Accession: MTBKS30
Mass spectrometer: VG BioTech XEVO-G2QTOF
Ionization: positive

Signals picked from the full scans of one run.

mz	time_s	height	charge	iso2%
511.199	355	1.3e2	-	-
155.083	361	4.5e1	-	-
509.182	362	1.7e3	1	-
510.199	362	2.2e2	-	-
491.171	362	1.4e3	1	6
463.183	362	9.8e1	-	-
492.169	363	4.9e2	1	-
171.078	363	8.1e1	-	-
509.177	364	5.1e2	-	-
623.216	367	1.4e2	-	-
497.222	370	4.9e1	-	-
497.238	370	2.5e1	-	-
511.194	372	3.2e2	-	-
493.188	372	3.0e2	1	-
493.177	373	2.2e2	-	-
674.228	376	7.9e2	-	-
511.200	376	3.5e2	1	-
675.221	376	2.0e2	-	-
676.219	377	1.7e2	-	-
511.205	377	2.7e2	-	-
707.369	378	3.4e2	-	-
491.174	380	9.3e1	-	-
171.072	380	7.0e1	-	-
509.181	381	1.8e3	1	9
511.191	382	1.2e2	-	-
171.081	382	1.4e2	-	-
466.231	385	1.0e2	-	-
553.242	389	1.4e2	-	-
517.238	389	1.3e2	-	-
535.238	389	1.3e2	-	-
171.080	396	1.3e2	-	-
445.174	396	9.7e1	-	-
173.097	396	3.7e1	-	-
465.159	397	3.4e2	-	-
529.213	397	2.0e2	-	-
211.074	397	8.7e1	-	-
225.090	397	7.6e1	-	-
527.192	398	4.9e3	1	7
509.182	398	2.9e3	1	7
492.173	398	2.4e2	1	-
466.149	398	1.2e2	-	-
185.098	398	9.5e1	-	-
201.091	398	6.2e1	-	-
223.075	398	5.2e1	-	-
311.140	398	4.5e1	-	-
171.083	399	1.5e2	-	-
121.067	399	4.4e1	-	-
185.061	399	4.2e1	-	-
209.097	399	3.7e1	-	-
187.075	399	5.7e1	-	-
533.229	416	1.1e2	-	-
512.195	463	7.3e2	-	-
475.180	463	3.4e2	-	-
475.159	463	7.8e1	-	-
493.187	464	1.8e3	1	-
341.159	464	9.1e1	-	-
171.077	464	8.6e1	-	-
511.198	464	3.0e3	1	9
494.198	464	3.4e2	-	-
295.151	464	4.6e1	-	-
457.162	465	7.1e1	-	-
447.178	465	5.8e1	-	-
476.180	465	9.6e1	-	-
451.170	465	1.5e2	-	-
387.158	465	5.7e1	-	-
213.086	466	2.9e1	-	-
451.184	466	8.6e1	-	-
81.071	652	4.6e1	-	-
95.085	653	6.2e1	-	-
109.103	653	4.8e1	-	-
621.270	666	4.4e3	1	12
561.251	666	5.7e2	-	-
533.257	666	3.1e2	-	-
447.208	666	1.2e2	-	-
474.205	666	6.2e1	-	-
593.276	671	2.8e3	-	-
533.251	671	3.4e2	-	-
592.271	671	1.1e2	-	-
143.125	675	8.1e1	-	-
142.122	681	5.9e2	-	-
606.289	683	3.0e2	-	-
461.237	684	2.8e2	-	-
460.224	684	2.6e2	-	-
473.227	684	9.6e1	-	-
607.291	684	1.5e4	1	10
547.271	684	2.7e3	1	-
610.292	684	1.4e2	-	-
142.122	692	4.4e2	-	-
111.080	693	9.3e1	-	-
84.082	706	4.1e1	-	-
103.956	712	4.1e1	-	-
142.120	714	3.1e2	-	-
142.123	721	4.0e2	-	-
142.118	725	1.3e2	-	-
111.082	726	4.9e1	-	-
143.122	731	6.3e1	-	-
101.068	737	5.5e1	-	-
111.080	742	7.8e1	-	-
101.072	749	6.3e1	-	-
111.080	762	3.9e1	-	-
142.122	763	5.9e2	-	-
111.083	763	5.2e1	-	-
97.968	786	2.8e1	-	-
96.960	797	4.2e1	-	-
97.965	815	5.7e1	-	-
97.969	828	4.4e1	-	-
